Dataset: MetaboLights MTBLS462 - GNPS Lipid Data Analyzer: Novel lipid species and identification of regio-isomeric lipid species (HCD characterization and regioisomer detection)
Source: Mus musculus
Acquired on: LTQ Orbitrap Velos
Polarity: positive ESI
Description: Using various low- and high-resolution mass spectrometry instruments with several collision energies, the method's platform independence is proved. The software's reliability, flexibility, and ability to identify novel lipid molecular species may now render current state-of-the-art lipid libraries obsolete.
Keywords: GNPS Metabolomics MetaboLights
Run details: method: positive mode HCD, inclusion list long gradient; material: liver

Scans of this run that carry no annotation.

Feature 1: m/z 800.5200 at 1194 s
mz,intensity
146.9816,186
176.9430,65
184.0735,999
289.9981,57
320.7316,64
504.8373,59
615.9488,56
617.4553,421
643.4898,63
787.6199,57

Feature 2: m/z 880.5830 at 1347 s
mz,intensity
192.0921,42
231.2543,44
276.2199,46
373.1068,46
440.4023,44
465.2372,116
509.2021,156
545.0285,46
660.9011,44
793.4744,999

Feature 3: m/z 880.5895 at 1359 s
mz,intensity
103.8808,53
146.9817,117
180.9999,80
243.2203,62
305.9803,999
465.2372,84
509.1957,106
697.5104,199
718.4196,65
793.4742,977

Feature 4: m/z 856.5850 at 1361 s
mz,intensity
184.0731,999
623.4565,47
672.5027,58
673.5076,310
797.4984,219
856.5748,139

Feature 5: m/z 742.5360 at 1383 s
mz,intensity
184.0728,105
313.2733,147
314.2770,165
315.2796,73
599.5010,80
600.5097,153
601.5107,999
627.5001,68

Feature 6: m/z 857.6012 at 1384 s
mz,intensity
184.0731,999
192.0621,73
207.9980,790
244.0065,64
378.7149,69
525.1358,64
575.4699,61
651.5366,134
673.5154,419
771.4814,555

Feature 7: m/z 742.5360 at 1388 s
mz,intensity
313.2740,125
314.2774,180
315.2802,94
599.5037,69
600.5065,121
601.5109,999

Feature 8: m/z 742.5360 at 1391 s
mz,intensity
313.2740,120
314.2779,180
315.2802,68
599.5037,76
600.5067,120
601.5111,999

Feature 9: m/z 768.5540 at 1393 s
mz,intensity
146.9818,264
170.0574,153
313.2738,303
563.5045,116
585.4860,501
599.5040,999
625.5186,55
627.5250,752
709.4781,402
768.5527,363

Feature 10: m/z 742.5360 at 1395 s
mz,intensity
313.2740,129
314.2776,156
315.2804,86
599.5037,97
600.5045,123
601.5109,999

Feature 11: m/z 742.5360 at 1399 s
mz,intensity
313.2735,133
314.2776,171
315.2805,83
599.5063,87
600.5071,120
601.5106,999

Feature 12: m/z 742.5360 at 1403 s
mz,intensity
313.2728,113
314.2778,146
315.2809,65
599.5034,92
600.5067,90
601.5103,999

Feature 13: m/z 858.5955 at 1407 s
mz,intensity
184.0734,999
207.9983,141
673.5189,64
771.4760,71
799.4637,105

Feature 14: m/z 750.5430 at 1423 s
mz,intensity
107.1277,42
300.0421,42
364.2601,132
365.2652,157
385.2743,486
386.2776,999
387.2806,599
594.3168,43
625.4777,82
653.7570,42

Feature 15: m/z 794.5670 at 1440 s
mz,intensity
146.9818,952
184.0734,141
465.2387,53
589.5195,484
611.5011,999
735.4949,212

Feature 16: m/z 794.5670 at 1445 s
mz,intensity
146.9816,205
184.0732,999
589.5203,125
611.5005,228
735.4921,64

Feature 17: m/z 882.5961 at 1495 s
mz,intensity
146.9814,345
188.0310,54
255.2314,51
305.2791,50
502.4907,50
542.5717,54
640.4990,55
652.5154,52
677.5534,164
699.5324,999

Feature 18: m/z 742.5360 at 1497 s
mz,intensity
242.7929,71
243.1826,70
432.4166,64
434.4307,61
494.1605,65
496.5801,74
601.5175,999
651.5116,142
683.4979,428
742.5436,520

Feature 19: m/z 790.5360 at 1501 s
mz,intensity
184.0733,999
185.0769,427
186.0776,427
187.0809,89

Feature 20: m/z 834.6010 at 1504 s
mz,intensity
146.9816,180
184.0732,565
629.5417,105
649.5147,99
650.5191,249
651.5229,999
774.5117,107
775.5150,852
834.5890,625

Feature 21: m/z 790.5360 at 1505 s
mz,intensity
184.0734,999
185.0770,426
186.0777,429
187.0814,86

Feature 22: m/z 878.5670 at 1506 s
mz,intensity
146.9817,624
506.3604,192
526.3301,343
604.5342,154
605.5389,350
625.5165,135
626.5159,274
627.5229,999
751.5153,563
810.5875,315

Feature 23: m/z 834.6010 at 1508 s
mz,intensity
146.9815,170
184.0731,360
629.5412,103
649.5154,98
650.5185,250
651.5226,999
774.5120,113
775.5143,793

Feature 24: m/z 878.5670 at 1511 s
mz,intensity
146.9815,790
506.3635,179
526.3300,351
605.5403,371
625.5148,130
626.5209,233
627.5238,999
751.5139,572
791.4568,253
810.5890,376

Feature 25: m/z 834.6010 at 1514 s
mz,intensity
146.9818,107
184.0733,999
629.5439,62
649.5134,60
650.5189,126
651.5244,558
774.5125,55
775.5162,439
834.5921,411

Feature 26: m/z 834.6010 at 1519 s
mz,intensity
146.9814,87
184.0732,999
629.5479,63
651.5286,329
775.5214,273
834.5961,283

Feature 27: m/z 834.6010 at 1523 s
mz,intensity
146.9815,213
184.0731,999
629.5485,115
651.5307,605
775.5226,506
834.5963,478

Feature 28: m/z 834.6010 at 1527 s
mz,intensity
146.9816,78
184.0733,999
629.5486,47
651.5308,281
775.5223,227
834.5974,223

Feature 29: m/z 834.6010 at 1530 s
mz,intensity
146.9815,57
184.0731,999
651.5303,241
775.5197,205
834.5997,183

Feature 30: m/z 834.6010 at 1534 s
mz,intensity
146.9818,54
184.0732,999
207.9984,60
651.5308,237
775.5215,189
834.6002,213

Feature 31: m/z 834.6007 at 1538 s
mz,intensity
146.9815,134
184.0733,999
207.9981,82
629.5537,89
651.5322,515
775.5255,429
834.5999,408

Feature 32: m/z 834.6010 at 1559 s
mz,intensity
146.9817,130
184.0734,999
207.9983,140
629.5521,85
649.5120,53
651.5321,527
775.5250,433
834.6006,338

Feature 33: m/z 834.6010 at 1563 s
mz,intensity
133.0863,51
146.9816,188
184.0732,999
207.9986,138
629.5510,149
649.5223,51
651.5326,801
775.5247,539
834.5997,544

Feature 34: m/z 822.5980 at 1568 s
mz,intensity
146.9817,874
167.9791,86
184.0733,307
617.5500,452
639.5328,999
763.5240,163
779.5057,67

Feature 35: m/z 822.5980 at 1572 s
mz,intensity
146.9816,853
167.9799,56
184.0732,799
465.2401,74
617.5506,447
639.5320,999
763.5228,217
779.4905,59

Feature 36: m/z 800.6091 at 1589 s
mz,intensity
184.0731,999
757.5109,75

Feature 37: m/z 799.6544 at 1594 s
mz,intensity
184.0731,999
687.4858,47
757.5161,91

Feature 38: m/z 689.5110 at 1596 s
mz,intensity
173.0049,47
249.1720,55
270.1410,47
294.7048,45
337.2737,113
353.2443,123
397.1109,46
557.0446,46
649.0568,45
689.5115,999

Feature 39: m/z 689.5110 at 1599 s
mz,intensity
296.3605,72
332.1635,76
337.2759,102
353.2447,113
402.4172,89
407.4186,71
420.4026,64
447.3990,69
527.2529,70
689.5114,999

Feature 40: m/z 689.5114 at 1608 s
mz,intensity
124.1383,16
239.7565,14
310.2856,20
323.0460,14
339.2890,131
351.2296,127
361.2707,22
385.2681,20
407.2550,43
689.5104,999

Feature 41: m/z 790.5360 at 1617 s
mz,intensity
167.9792,61
184.0730,525
185.0765,110
185.9898,46
186.0776,44
441.2378,86
506.2602,118
649.5170,91
747.4913,66
790.5328,999

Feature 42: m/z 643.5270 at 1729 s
mz,intensity
339.2916,511
439.1453,382
495.2300,826
496.2337,687
551.3029,999
552.2936,695
567.1240,248
607.3811,488
608.3763,383
639.4371,515

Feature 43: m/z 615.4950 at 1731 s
mz,intensity
133.0856,219
232.1963,116
439.1519,170
495.2203,319
496.2397,274
551.3022,999
552.2953,144
553.3044,166
569.3506,127
607.3403,154

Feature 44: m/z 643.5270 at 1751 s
mz,intensity
112.9859,203
301.2958,211
495.2473,758
496.2446,294
551.3127,999
552.3046,387
607.3657,793
608.3898,243
625.4083,240
640.4401,245

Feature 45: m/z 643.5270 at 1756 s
mz,intensity
124.0818,332
238.8342,344
318.1710,338
401.9168,357
496.2282,637
552.3078,933
553.3330,382
569.1978,383
607.3748,999
608.3753,855

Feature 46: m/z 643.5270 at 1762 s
mz,intensity
258.1924,340
434.7479,306
495.2313,871
496.2311,658
540.5540,343
551.2917,999
552.3282,359
569.3263,381
607.3764,901
608.3793,736

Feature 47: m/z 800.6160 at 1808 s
mz,intensity
100.8638,266
142.1185,303
479.1718,290
495.2382,556
496.2427,550
551.2982,999
607.3710,467
608.3833,462
710.5178,338
711.5477,392

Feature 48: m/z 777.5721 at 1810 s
mz,intensity
112.0987,47
146.9824,60
207.8547,44
308.1415,48
363.0129,57
481.2845,50
495.2138,104
607.3776,122
626.2891,49
654.6152,999

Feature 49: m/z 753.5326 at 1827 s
mz,intensity
294.2579,413
495.2149,921
496.2217,719
551.2956,748
552.3087,999
553.2934,452
618.3202,559
663.4392,561
711.5396,480
712.5390,399

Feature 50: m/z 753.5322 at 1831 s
mz,intensity
167.8285,377
184.9605,337
257.2546,318
495.2170,856
551.3076,999
552.3088,393
593.3593,349
607.3745,607
629.2963,389
729.8209,314

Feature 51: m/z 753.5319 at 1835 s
mz,intensity
386.1663,335
495.2289,616
496.2307,492
510.4070,332
535.2778,369
551.2983,855
552.3077,340
608.3711,999
639.4418,421
663.4398,404

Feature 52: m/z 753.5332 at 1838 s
mz,intensity
158.9401,211
238.9616,252
296.0503,208
313.2609,243
495.2463,257
496.2463,438
551.3042,999
552.3270,396
564.3670,238
726.2023,230

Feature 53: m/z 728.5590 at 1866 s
mz,intensity
197.0811,611
198.0831,111
242.7941,93
280.9910,95
429.0123,90
495.2319,285
496.2391,105
551.2798,104
607.3616,154
652.6016,999

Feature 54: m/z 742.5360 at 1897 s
mz,intensity
182.0064,56
207.9973,84
306.7640,56
400.3002,56
495.2317,205
496.2314,121
535.4797,64
608.4022,74
711.5486,60
742.5422,999

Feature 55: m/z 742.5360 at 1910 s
mz,intensity
207.9973,388
258.7975,267
318.1274,245
495.2368,557
496.2210,367
551.2986,999
591.3456,284
592.6644,238
608.3759,273

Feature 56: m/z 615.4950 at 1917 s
mz,intensity
264.2687,999
265.2720,675

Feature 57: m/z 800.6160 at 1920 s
mz,intensity
243.0014,314
271.2516,252
378.7502,261
401.8177,251
441.4302,261
455.6913,334
485.7505,284
551.3046,999
711.5522,372
731.4223,397

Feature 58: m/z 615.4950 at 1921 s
mz,intensity
264.2683,999
265.2716,758

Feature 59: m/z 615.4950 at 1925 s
mz,intensity
264.2683,999
265.2719,735
495.2383,92

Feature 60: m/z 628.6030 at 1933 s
mz,intensity
133.0857,582
165.8188,185
262.2536,393
264.2674,999
342.3064,190
424.9832,158
495.2136,219
551.3044,480
577.8343,152
606.5718,180

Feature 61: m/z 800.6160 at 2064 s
mz,intensity
112.0894,381
143.0202,414
251.2068,383
448.9165,371
607.3705,999
608.3701,411
640.4373,425
676.4093,389
682.3907,473
687.4991,385

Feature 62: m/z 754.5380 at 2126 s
mz,intensity
467.4103,138
481.4250,719
495.2316,51
495.4406,761
509.4561,999
523.4711,312
537.4880,335
551.3076,79
551.5049,65
618.3303,69

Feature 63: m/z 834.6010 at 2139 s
mz,intensity
149.0450,194
221.0845,335
239.0951,218
281.0516,184
299.0621,440
301.0591,179
355.0704,999
356.0708,510
357.0683,698
415.0369,160

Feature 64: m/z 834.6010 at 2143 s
mz,intensity
149.0456,179
221.0855,298
239.0963,235
281.0529,176
299.0634,394
300.0639,156
355.0722,999
356.0728,535
357.0698,654
417.0376,167

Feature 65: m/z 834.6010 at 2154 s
mz,intensity
149.0449,178
221.0846,283
239.0950,225
281.0515,189
299.0622,439
355.0704,999
356.0711,531
357.0681,642
415.0370,179
417.0352,166

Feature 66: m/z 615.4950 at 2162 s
mz,intensity
116.9404,395
117.0636,356
133.0863,999
220.0131,362
220.9129,415
312.9956,356
396.2043,386
486.8661,384
495.2144,541
548.4144,483

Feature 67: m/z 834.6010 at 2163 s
mz,intensity
149.0445,175
221.0838,292
239.0945,212
281.0507,207
299.0614,420
355.0693,999
356.0700,527
357.0671,721
415.0357,180
417.0342,164

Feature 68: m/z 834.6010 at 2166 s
mz,intensity
149.0447,190
221.0839,258
239.0950,240
281.0511,217
299.0615,450
301.0587,189
355.0697,999
356.0701,555
357.0676,764
359.0282,169

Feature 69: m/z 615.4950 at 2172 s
mz,intensity
133.0862,999
137.8649,516
141.8844,482
142.0924,530
143.8141,569
202.9682,487
222.9962,564
401.8328,524
535.4714,915
577.4637,477

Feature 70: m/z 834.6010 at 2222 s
mz,intensity
221.0838,291
239.0948,229
299.0620,406
355.0698,999
356.0704,569
357.0674,692
535.4738,327
549.4894,202
561.4866,202
563.5025,566

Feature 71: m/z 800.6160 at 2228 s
mz,intensity
122.0707,102
294.7644,95
575.3960,196
576.3945,310
578.4398,109
637.2812,127
645.5196,91
687.5209,813
688.5287,999
787.8546,95

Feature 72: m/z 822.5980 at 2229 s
mz,intensity
109.1014,125
123.1170,75
237.2213,83
239.2368,124
313.2745,227
523.4731,227
535.4709,96
549.4885,999
551.5035,793
577.5192,168

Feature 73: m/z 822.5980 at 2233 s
mz,intensity
109.1013,139
123.1169,106
239.2370,113
313.2745,230
523.4731,353
535.4670,109
549.4895,999
551.5051,728
563.5050,143
577.5193,315

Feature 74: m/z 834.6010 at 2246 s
mz,intensity
184.0734,234
221.0839,304
239.0942,226
299.0621,439
355.0700,999
356.0704,519
357.0676,632
563.4996,254
578.5864,244
834.6088,969

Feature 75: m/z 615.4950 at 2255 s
mz,intensity
107.0857,329
109.1013,999
121.1015,735
123.1168,640
135.1169,878
137.1320,373
149.1325,484
261.2566,294
263.2370,662
279.2699,386

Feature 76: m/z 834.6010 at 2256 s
mz,intensity
184.0733,283
221.0841,355
239.0942,254
299.0620,405
300.0624,203
355.0700,999
356.0712,543
357.0676,744
415.0377,195
563.5034,312

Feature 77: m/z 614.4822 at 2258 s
mz,intensity
107.0852,445
109.1010,933
111.1169,394
121.1015,916
123.1167,909
133.0854,376
135.1167,977
149.1322,528
263.2355,534
279.2684,999

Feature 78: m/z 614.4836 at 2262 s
mz,intensity
107.0856,450
109.1013,999
121.1011,589
123.1168,784
135.1166,609
137.1321,352
149.1327,377
163.1484,350
263.2365,604
279.2684,424

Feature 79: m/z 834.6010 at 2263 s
mz,intensity
149.0444,219
184.0734,206
221.0842,299
281.0504,201
299.0616,416
355.0697,999
356.0703,584
357.0668,734
359.0284,204
563.5038,214

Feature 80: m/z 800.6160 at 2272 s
mz,intensity
495.2152,169
535.4637,205
551.4321,179
575.4064,260
576.4052,664
577.4453,302
579.5149,166
644.4489,165
687.5201,853
688.5273,999

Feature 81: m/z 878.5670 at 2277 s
mz,intensity
121.1020,125
265.2535,153
266.2570,138
577.4380,137
577.5234,407
578.5277,999
579.5294,972
603.5400,126
604.5416,542
605.5473,754

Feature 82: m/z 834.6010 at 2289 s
mz,intensity
133.0859,271
184.0728,263
221.0850,245
239.0961,192
299.0606,369
301.0570,222
355.0693,999
356.0692,461
357.0676,627
417.0351,214

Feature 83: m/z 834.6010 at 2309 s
mz,intensity
133.0860,184
184.0736,207
221.0844,305
239.0937,166
281.0516,185
299.0623,420
355.0703,999
356.0699,533
357.0676,663
563.5026,159

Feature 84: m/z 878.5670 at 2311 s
mz,intensity
109.1011,91
111.1166,45
123.1167,98
239.2358,102
265.2522,159
267.2680,55
551.5038,109
577.5184,829
579.5343,774
605.5501,999

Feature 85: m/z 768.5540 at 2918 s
mz,intensity
204.9553,347
372.0218,342
451.9558,394
479.1966,410
495.2350,999
496.2310,460
523.4796,354
551.3063,386
676.2880,344
712.5487,476

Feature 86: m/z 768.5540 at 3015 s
mz,intensity
252.7816,300
361.7596,297
410.7832,320
444.4221,239
495.2289,999
495.4502,370
551.3065,517
552.3135,338
613.7819,328

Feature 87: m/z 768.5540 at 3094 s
mz,intensity
121.8343,327
440.0969,319
471.5601,324
495.2399,999
495.4463,762
496.2361,470
551.3143,564
552.3052,373
607.3887,530
712.5557,461
